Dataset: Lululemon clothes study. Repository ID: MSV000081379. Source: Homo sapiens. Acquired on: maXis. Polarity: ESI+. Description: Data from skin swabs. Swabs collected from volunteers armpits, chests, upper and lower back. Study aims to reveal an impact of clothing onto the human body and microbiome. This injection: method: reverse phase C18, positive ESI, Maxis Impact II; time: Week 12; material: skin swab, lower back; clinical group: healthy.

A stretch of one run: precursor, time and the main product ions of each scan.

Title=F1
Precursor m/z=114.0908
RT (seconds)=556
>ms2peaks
113.5800 : 12
114.0924 : 100
//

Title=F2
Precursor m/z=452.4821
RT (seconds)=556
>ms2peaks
113.0733 : 9
155.1050 : 7
168.9271 : 7
173.1515 : 9
217.1425 : 6
228.2295 : 8
237.0961 : 6
242.2881 : 6
268.3051 : 5
270.2462 : 7
352.7574 : 4
409.0047 : 5
419.0580 : 8
430.2036 : 7
433.2325 : 4
438.3459 : 5
450.3307 : 8
450.4389 : 5
450.4571 : 3
450.4685 : 8
452.4796 : 100
//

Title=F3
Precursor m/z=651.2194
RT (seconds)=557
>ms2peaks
219.1874 : 14
223.0817 : 12
245.1614 : 10
255.1203 : 13
255.2061 : 16
259.1503 : 15
316.9450 : 12
333.1874 : 11
337.1056 : 100
337.1542 : 11
338.0653 : 13
338.1061 : 40
339.1207 : 10
365.1334 : 17
409.2272 : 9
457.4000 : 10
482.4366 : 12
505.3250 : 14
617.6063 : 7
637.5113 : 7
648.4744 : 7
649.5043 : 9
//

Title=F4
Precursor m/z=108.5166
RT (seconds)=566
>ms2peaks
82.6545 : 43
99.9837 : 93
100.4922 : 100
//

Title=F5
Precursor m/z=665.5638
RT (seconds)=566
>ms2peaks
94.0661 : 19
117.0910 : 17
131.0704 : 17
161.0713 : 15
208.9137 : 18
227.1982 : 12
254.2768 : 12
268.1642 : 13
285.1886 : 22
312.8900 : 20
325.1468 : 13
334.3027 : 12
337.0941 : 16
341.3157 : 21
353.1831 : 14
365.0974 : 13
407.3461 : 13
410.7656 : 13
496.2625 : 16
580.6537 : 14
662.6364 : 12
665.5676 : 100
//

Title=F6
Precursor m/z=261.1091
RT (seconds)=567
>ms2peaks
207.1417 : 13
209.1529 : 15
219.0039 : 13
225.1402 : 16
227.1565 : 10
243.8869 : 12
250.2286 : 3
261.1098 : 100
//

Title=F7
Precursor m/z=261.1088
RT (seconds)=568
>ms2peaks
209.1535 : 100
254.9833 : 96
//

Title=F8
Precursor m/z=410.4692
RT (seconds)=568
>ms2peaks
101.0604 : 16
158.1910 : 12
163.1003 : 19
173.0810 : 14
174.1595 : 25
176.0437 : 22
190.9040 : 18
241.0378 : 19
256.2697 : 21
257.0545 : 19
301.0599 : 22
388.9231 : 16
393.2632 : 13
406.0545 : 13
408.4256 : 13
410.4749 : 100
//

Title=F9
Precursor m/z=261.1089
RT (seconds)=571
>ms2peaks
151.1862 : 12
183.0690 : 10
203.1085 : 13
216.0664 : 9
225.1556 : 12
227.1608 : 27
243.0849 : 4
261.1093 : 100
//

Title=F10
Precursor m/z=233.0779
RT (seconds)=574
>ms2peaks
160.0999 : 21
190.9007 : 22
191.0934 : 10
191.1897 : 16
193.0640 : 20
217.1482 : 22
233.0793 : 100
//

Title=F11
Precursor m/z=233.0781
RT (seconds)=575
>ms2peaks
82.0293 : 4
176.1302 : 21
190.8949 : 24
217.0012 : 11
233.0773 : 100
//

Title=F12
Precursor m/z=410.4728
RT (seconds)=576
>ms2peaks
90.9744 : 7
104.0711 : 20
177.1280 : 17
209.1354 : 16
231.1930 : 17
232.1963 : 16
240.0083 : 16
243.2463 : 17
245.1103 : 12
265.1334 : 12
270.2783 : 16
320.1994 : 20
337.2549 : 15
366.2817 : 11
371.1650 : 12
393.2857 : 9
396.4233 : 10
408.4239 : 13
410.4710 : 100
//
